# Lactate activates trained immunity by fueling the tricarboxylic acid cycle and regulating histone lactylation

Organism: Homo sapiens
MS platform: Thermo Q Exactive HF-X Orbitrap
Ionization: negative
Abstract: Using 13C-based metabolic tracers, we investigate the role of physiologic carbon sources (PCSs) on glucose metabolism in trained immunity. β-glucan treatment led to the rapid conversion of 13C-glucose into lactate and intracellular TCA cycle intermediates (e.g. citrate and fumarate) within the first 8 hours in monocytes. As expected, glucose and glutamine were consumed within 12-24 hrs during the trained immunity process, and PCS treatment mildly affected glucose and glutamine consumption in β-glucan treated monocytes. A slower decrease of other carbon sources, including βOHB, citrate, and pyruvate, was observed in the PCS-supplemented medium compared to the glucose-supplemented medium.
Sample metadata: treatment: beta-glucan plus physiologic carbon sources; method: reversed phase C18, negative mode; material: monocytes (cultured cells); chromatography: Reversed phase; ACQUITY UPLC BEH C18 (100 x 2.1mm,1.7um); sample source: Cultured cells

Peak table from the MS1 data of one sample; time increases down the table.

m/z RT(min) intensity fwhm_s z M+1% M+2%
189.859 5.10 3.5e4 122 - - -
174.957 5.11 1.9e5 2 - - -
164.837 5.11 6.2e4 94 - - -
105.020 5.11 1.5e4 14 - - -
172.868 5.11 9.6e3 113 - - -
162.840 5.12 2.0e5 10 - - -
187.862 5.12 5.1e4 144 - - -
270.081 5.12 1.4e4 3 - - -
169.088 5.12 1.3e4 7 - - -
151.062 5.12 7.3e3 3 - - -
96.970 5.13 4.6e4 72 - - -
181.967 5.13 2.3e4 34 - - -
256.065 5.13 1.2e4 3 - - -
284.097 5.13 1.2e4 4 - - -
183.964 5.13 8.0e3 31 - - -
125.098 5.13 7.3e3 4 - - -
145.062 5.14 2.5e4 32 - - -
122.025 5.15 8.2e4 6 - - -
225.114 5.15 3.4e4 7 1 16 -
284.079 5.15 1.8e4 3 - - -
271.004 5.15 1.6e4 26 - - -
253.966 5.15 7.6e3 31 - - -
133.015 5.16 5.2e4 34 - - -
158.847 5.16 1.5e4 30 - - -
207.103 5.16 8.1e3 8 - - -
174.957 5.17 2.0e5 5 - - -
208.985 5.17 6.9e4 32 - - -
134.048 5.17 4.2e4 4 - - -
128.879 5.17 1.4e4 52 - - -
337.087 5.17 1.0e4 3 - - -
151.062 5.17 9.5e3 8 - - -
363.106 5.17 9.5e3 3 - - -
214.145 5.19 1.6e4 4 - - -
680.354 5.19 8.3e3 4 2 77 -
481.235 5.19 7.5e3 4 - - -
162.840 5.20 1.8e5 35 - - -
419.216 5.20 8.2e4 4 1 19 -
88.041 5.20 7.3e4 52 - - -
392.197 5.20 4.9e4 4 1 18 31
126.881 5.20 1.9e4 169 - - -
170.871 5.20 1.7e4 132 - - -
424.207 5.20 7.5e3 3 - - -
130.063 5.20 7.3e3 22 - - -
171.103 5.21 4.0e4 5 1 12 -
198.050 5.21 9.9e3 39 - - -
157.088 5.22 2.4e4 4 1 11 -
227.129 5.23 2.3e4 4 1 16 -
167.022 5.24 1.6e4 11 - - -
258.081 5.24 1.3e4 3 - - -
174.957 5.25 2.0e5 3 - - -
134.048 5.25 3.7e4 8 - - -
246.081 5.25 3.2e4 3 - - -
352.098 5.25 2.0e4 3 - - -
122.025 5.25 7.6e4 4 - - -
140.987 5.25 1.1e4 4 - - -
145.051 5.26 2.1e4 17 - - -
96.960 5.27 2.8e4 16 - - -
167.057 5.27 1.7e4 128 - - -
164.958 5.28 1.0e4 127 - - -
276.125 5.28 9.0e3 4 - - -
122.025 5.29 7.9e4 3 - - -
251.094 5.29 9.3e3 4 - - -
242.140 5.29 8.0e3 4 - - -
218.032 5.30 1.2e4 3 - - -
349.003 5.30 8.0e3 3 - - -
140.987 5.31 1.2e4 4 - - -
208.062 5.31 8.9e3 7 - - -
211.098 5.31 8.5e3 3 - - -
151.062 5.31 7.7e3 5 - - -
136.041 5.31 1.1e4 289 - - -
321.045 5.32 7.2e4 4 1 15 -
122.025 5.33 7.3e4 1 - - -
329.962 5.33 2.4e4 3 - - -
331.959 5.33 1.4e4 3 - - -
276.092 5.33 4.1e4 4 1 11 -
138.020 5.34 3.7e4 4 - - -
105.020 5.34 1.3e4 3 - - -
272.898 5.36 2.7e4 3 - - -
270.901 5.36 2.4e4 3 - - -
244.065 5.36 1.5e4 4 - - -
334.134 5.36 1.3e4 6 1 17 -
145.051 5.36 1.8e4 4 - - -
174.957 5.38 2.0e5 9 - - -
122.025 5.38 7.7e4 9 - - -
146.966 5.38 6.5e4 49 - - -
183.103 5.38 8.8e3 4 - - -
140.987 5.39 1.1e4 4 - - -
245.140 5.40 1.9e4 6 - - -
169.088 5.41 1.5e5 3 1 9 -
125.098 5.41 3.5e4 3 - - -
278.107 5.41 3.1e4 4 1 13 -
336.038 5.41 2.8e4 4 - - -
460.177 5.41 2.1e4 4 1 22 -
105.020 5.41 1.3e4 4 - - -
328.123 5.42 1.1e4 4 - - -
124.008 5.42 2.0e5 5 - - -
171.103 5.43 5.6e4 4 1 9 -
432.182 5.44 2.1e4 3 1 23 -
225.008 5.44 1.0e4 3 - - -
145.051 5.44 1.9e4 6 - - -
197.119 5.45 1.2e4 4 - - -
140.987 5.45 1.1e4 5 - - -
146.962 5.47 3.6e4 28 - - -
151.041 5.49 4.8e4 4 1 7 -
129.976 5.49 5.1e4 29 - - -
145.051 5.49 2.0e4 5 - - -
122.025 5.50 8.2e4 2 - - -
159.103 5.50 4.6e4 4 1 8 -
140.987 5.50 1.3e4 5 - - -
250.076 5.50 1.2e4 5 - - -
306.129 5.51 1.0e4 6 - - -
151.027 5.51 6.1e4 8 - - -
105.020 5.51 1.5e4 10 - - -
216.070 5.51 1.3e4 3 - - -
122.025 5.53 7.4e4 3 - - -
102.949 5.53 2.2e4 90 - - -
305.126 5.54 6.0e4 6 - - -
180.900 5.54 2.1e4 184 - - -
146.966 5.54 7.8e4 9 - - -
124.008 5.56 1.5e5 7 - - -
135.032 5.56 1.8e4 19 - - -
136.910 5.56 1.1e4 92 - - -
387.115 5.56 8.0e3 64 - - -
182.897 5.56 8.0e3 78 - - -
122.025 5.57 7.5e4 3 - - -
115.077 5.58 6.2e4 3 1 7 -
213.056 5.58 2.3e4 4 - - -
162.934 5.58 7.3e3 47 - - -
141.093 5.59 2.0e4 3 - - -
185.119 5.59 1.5e4 8 - - -
213.077 5.59 1.3e4 3 - - -
229.109 5.59 7.6e3 3 - - -
135.032 5.60 1.8e4 9 - - -
500.724 5.60 1.6e4 3 2 59 -
224.062 5.60 1.0e4 3 - - -
289.131 5.60 7.9e3 6 - - -
323.137 5.61 8.9e3 6 - - -
149.061 5.61 3.3e4 3 1 11 -
145.051 5.61 2.1e4 3 - - -
171.103 5.62 4.4e4 5 1 11 -
140.987 5.62 1.3e4 3 - - -
316.123 5.63 9.5e3 4 - - -
205.088 5.63 9.4e3 3 - - -
174.957 5.64 2.0e5 5 - - -
102.957 5.64 7.1e4 66 - - -
248.097 5.64 2.3e4 9 1 14 -
307.142 5.64 2.0e4 6 1 18 -
127.113 5.64 1.6e4 4 - - -
140.987 5.64 1.1e4 3 - - -
122.025 5.65 8.0e4 3 - - -
151.027 5.65 7.8e4 6 1 6 -
184.098 5.65 1.0e4 4 - - -
353.035 5.66 9.5e3 3 - - -
174.957 5.68 1.9e5 7 - - -
116.072 5.68 5.0e4 106 - - -
258.081 5.69 7.1e4 6 1 12 6
75.009 5.69 8.5e4 74 - - -
145.051 5.70 1.9e4 5 - - -
124.008 5.72 1.4e5 5 - - -
140.987 5.72 9.6e3 5 - - -
266.950 5.72 8.9e3 3 - - -
149.036 5.72 2.6e4 3 - - -
221.082 5.72 2.5e4 3 - - -
293.097 5.72 1.7e4 6 1 23 -
268.947 5.72 7.6e3 3 - - -
191.947 5.73 8.6e3 81 - - -
146.966 5.74 9.9e4 28 - - -
88.041 5.74 5.3e4 35 - - -
105.020 5.74 1.5e4 10 - - -
209.119 5.74 1.5e4 3 - - -
151.062 5.74 8.2e3 13 - - -
124.008 5.74 1.4e5 7 - - -
161.046 5.74 5.3e4 108 - - -
203.108 5.76 8.8e3 4 - - -
316.123 5.77 8.6e3 4 - - -
434.197 5.77 8.5e3 3 - - -
343.141 5.78 2.7e4 4 1 18 -
135.032 5.78 1.6e4 6 - - -
122.025 5.79 8.0e4 7 - - -
297.135 5.79 1.2e4 4 - - -
260.097 5.80 1.2e4 3 - - -
164.928 5.80 1.2e4 164 - - -
333.112 5.80 1.1e4 3 - - -
207.103 5.80 9.5e3 4 - - -
150.002 5.80 1.7e4 8 - - -
122.025 5.81 7.2e4 2 - - -
102.957 5.81 7.1e4 6 - - -
145.051 5.81 1.9e4 9 - - -
218.122 5.81 7.6e3 3 - - -
209.119 5.83 3.5e4 4 1 13 -
165.041 5.84 8.4e3 2 - - -
132.982 5.85 9.8e3 60 - - -
135.032 5.85 1.0e4 2 - - -
239.129 5.86 4.3e4 4 1 15 -
197.119 5.86 1.5e4 4 - - -
162.840 5.87 1.5e5 9 - - -
124.008 5.87 1.4e5 3 - - -
297.135 5.89 1.5e4 5 - - -
174.957 5.89 1.9e5 11 - - -
134.048 5.89 4.3e4 36 1 7 -
102.957 5.90 7.3e4 3 - - -
145.051 5.91 1.7e4 3 - - -
108.997 5.91 3.1e4 90 - - -
241.074 5.93 4.7e4 4 1 15 -
152.036 5.93 1.4e4 5 - - -
183.103 5.94 1.8e4 4 - - -
199.134 5.94 1.6e4 4 - - -
407.208 5.94 1.2e4 69 - - -
305.140 5.94 1.2e4 4 - - -
165.056 5.94 8.5e3 6 - - -
135.032 5.95 1.2e4 4 - - -
250.055 5.95 1.2e4 3 - - -
213.114 5.95 9.7e3 8 - - -
181.975 5.95 8.0e3 18 - - -
229.145 5.96 4.2e4 4 1 13 -
409.224 5.96 1.0e4 48 - - -
294.135 5.96 7.9e3 3 - - -
228.161 5.98 3.8e4 3 1 14 -
174.957 5.98 1.8e5 3 - - -
124.008 5.98 1.4e5 7 1 3 -
145.051 5.98 2.1e4 9 - - -
205.087 6.01 1.3e4 4 - - -
550.258 6.01 7.9e3 4 - - -
500.208 6.02 1.7e4 5 - - -
195.103 6.02 7.8e3 8 - - -
146.962 6.03 3.4e4 89 - - -
296.097 6.03 1.0e4 4 - - -
151.062 6.03 9.1e3 13 - - -
124.008 6.04 1.5e5 3 - - -
167.072 6.04 5.1e4 3 1 11 -
226.145 6.04 1.1e4 4 - - -
284.097 6.04 8.1e3 3 - - -
274.157 6.04 9.6e3 4 - - -
272.097 6.04 9.4e3 4 - - -
199.134 6.05 1.7e4 4 - - -
263.129 6.05 9.0e3 6 - - -
134.048 6.06 4.1e4 13 - - -
140.987 6.07 1.1e4 6 - - -
124.008 6.08 1.3e5 2 - - -
122.025 6.08 7.6e4 8 - - -
387.240 6.09 1.7e4 4 - - -
124.008 6.10 1.4e5 4 - - -
151.027 6.10 5.5e4 10 - - -
253.051 6.10 4.8e4 4 1 19 -
277.908 6.10 9.8e3 7 - - -
111.020 6.13 5.7e4 25 1 6 -
307.142 6.13 4.5e4 8 - - -
260.097 6.13 3.6e4 6 1 11 -
128.036 6.13 3.5e4 10 1 6 -
145.051 6.13 2.0e4 8 - - -
122.025 6.13 8.0e4 6 - - -
272.097 6.13 1.2e4 4 - - -
135.032 6.14 1.7e4 11 - - -
151.062 6.14 7.6e3 5 - - -
174.957 6.15 1.7e5 2 - - -
162.840 6.15 1.5e5 17 - - -
221.119 6.15 2.5e4 4 - - -
140.986 6.15 1.1e4 3 - - -
308.145 6.15 7.4e3 8 - - -
291.147 6.15 8.9e3 12 - - -
227.129 6.17 3.0e4 4 - - -
223.029 6.18 1.5e4 4 - - -
102.957 6.18 8.2e4 21 - - -
183.103 6.18 5.6e4 3 1 10 -
139.113 6.18 1.9e4 4 - - -
174.957 6.20 1.7e5 3 - - -
163.077 6.20 8.8e3 4 - - -
385.224 6.20 7.9e3 7 - - -
134.048 6.21 4.2e4 11 - - -
151.062 6.21 8.4e3 2 - - -
152.036 6.23 4.7e4 4 1 10 -
187.134 6.24 2.0e4 3 - - -
145.051 6.24 1.9e4 3 - - -
185.119 6.24 1.8e4 6 - - -
165.020 6.24 1.5e4 321 - - -
140.986 6.24 1.0e4 5 - - -
173.119 6.24 2.5e4 4 - - -
258.916 6.24 1.2e4 132 - - -
243.124 6.24 1.1e4 4 - - -
345.229 6.25 7.5e3 3 - - -
158.979 6.26 7.6e4 59 - - -
122.025 6.26 8.1e4 29 - - -
411.240 6.26 8.4e3 9 - - -
145.051 6.27 2.1e4 6 - - -
283.155 6.28 1.5e4 3 - - -
380.158 6.28 9.9e3 3 - - -
151.062 6.28 9.3e3 4 - - -
124.008 6.29 1.3e5 6 - - -
211.134 6.29 9.8e3 3 - - -
110.976 6.29 6.3e4 79 - - -
140.986 6.29 1.0e4 3 - - -
432.225 6.29 8.8e3 10 - - -
437.217 6.30 9.4e3 8 - - -
405.193 6.31 1.0e4 29 - - -
174.957 6.31 1.7e5 8 - - -
160.843 6.31 1.4e5 2 - - -
369.229 6.31 8.4e4 13 1 23 -
498.192 6.31 1.8e4 3 1 22 -
183.103 6.33 2.0e4 3 - - -
165.056 6.34 2.1e4 4 - - -
193.036 6.34 8.3e3 19 - - -
162.840 6.36 1.3e5 7 - - -
145.051 6.36 1.9e4 2 - - -
230.086 6.36 9.1e3 4 - - -
200.130 6.36 8.1e3 4 - - -
174.957 6.37 1.7e5 5 - - -
102.957 6.37 8.9e4 4 - - -
140.986 6.37 9.4e3 7 - - -
280.921 6.38 8.2e3 106 - - -
199.134 6.39 1.8e4 5 - - -
121.030 6.40 4.7e4 226 - - -
102.957 6.41 8.3e4 3 - - -
151.062 6.41 8.0e3 3 - - -
385.224 6.42 9.9e3 4 - - -
140.986 6.43 1.0e4 5 - - -
446.204 6.43 8.0e3 5 - - -
229.054 6.44 1.1e4 3 - - -
313.120 6.44 7.5e3 4 - - -
174.957 6.44 1.6e5 3 - - -
129.976 6.44 6.9e4 71 - - -
383.208 6.44 1.0e4 7 - - -
209.119 6.44 9.1e3 6 - - -
316.123 6.44 7.4e3 8 - - -
162.840 6.45 1.3e5 71 - - -
145.051 6.45 2.5e4 10 - - -
326.904 6.45 1.4e4 132 - - -
279.124 6.45 1.3e4 7 - - -
277.145 6.46 7.9e3 4 - - -
102.957 6.47 8.5e4 12 - - -
135.032 6.47 1.8e4 10 - - -
110.976 6.47 6.5e4 13 - - -
181.088 6.48 1.6e4 4 - - -
236.097 6.48 1.4e4 4 - - -
223.029 6.49 3.4e4 4 - - -
241.039 6.49 1.3e4 3 - - -
151.062 6.49 9.6e3 13 - - -
173.119 6.50 5.5e4 4 1 13 -
253.145 6.50 9.0e3 7 - - -
328.123 6.51 8.7e3 4 - - -
269.046 6.52 6.5e4 3 1 19 -
348.909 6.52 7.5e3 64 - - -
264.128 6.53 9.7e3 3 - - -
140.986 6.53 9.4e3 4 - - -
242.086 6.55 3.5e4 6 1 15 -
364.213 6.55 1.6e4 4 - - -
374.242 6.55 1.5e4 3 - - -
391.232 6.55 1.5e4 4 - - -
223.134 6.55 1.3e4 7 - - -
96.960 6.56 4.2e4 13 - - -
416.896 6.56 8.8e3 66 - - -
174.957 6.57 1.7e5 6 - - -
313.203 6.57 7.6e3 7 - - -
134.048 6.57 4.8e4 15 - - -
286.112 6.57 1.1e4 4 - - -
310.112 6.58 1.5e4 4 - - -
273.171 6.58 1.4e4 4 - - -
195.103 6.59 9.6e3 4 - - -
174.957 6.59 1.6e5 7 - - -
236.079 6.59 8.3e3 4 - - -
160.844 6.59 7.8e3 25 - - -
188.112 6.60 7.9e3 3 - - -
211.134 6.61 8.5e3 8 - - -
239.129 6.63 1.2e4 7 - - -
310.164 6.64 1.3e4 4 - - -
140.986 6.64 1.0e4 9 - - -
315.182 6.65 1.2e4 4 - - -
145.051 6.66 2.0e4 4 - - -
151.027 6.67 5.2e4 4 - - -
1023.517 6.67 2.0e4 6 2 113 -
232.044 6.67 2.0e5 2 1 14 5
102.957 6.67 7.7e4 3 - - -
345.158 6.67 1.9e4 5 1 20 -
233.119 6.67 1.6e4 3 - - -
1024.519 6.68 1.5e4 5 - - -
218.059 6.69 1.9e4 3 - - -
392.217 6.69 1.4e4 7 - - -
151.062 6.70 8.7e3 10 - - -
185.119 6.71 1.0e5 4 1 11 -
146.939 6.71 5.9e4 113 - - -
242.944 6.71 2.6e4 137 - - -
316.123 6.71 2.3e4 5 - - -
282.936 6.71 1.5e4 142 - - -
227.129 6.72 1.4e5 5 1 14 -
243.160 6.72 5.0e4 4 1 13 -
183.140 6.72 1.0e4 4 - - -
122.025 6.73 8.0e4 4 - - -
140.987 6.73 8.8e3 4 - - -
370.232 6.75 1.1e4 5 - - -
165.129 6.75 7.5e3 3 - - -
102.957 6.77 8.7e4 5 - - -
253.145 6.77 1.7e4 3 - - -
146.966 6.77 1.0e5 48 - - -
145.051 6.77 2.4e4 5 - - -
207.103 6.77 1.2e4 8 - - -
274.112 6.77 1.0e4 4 - - -
337.203 6.78 8.2e3 7 - - -
214.949 6.79 1.1e4 134 - - -
166.051 6.80 1.5e4 10 - - -
381.193 6.80 1.1e4 10 - - -
434.223 6.80 9.0e3 4 - - -
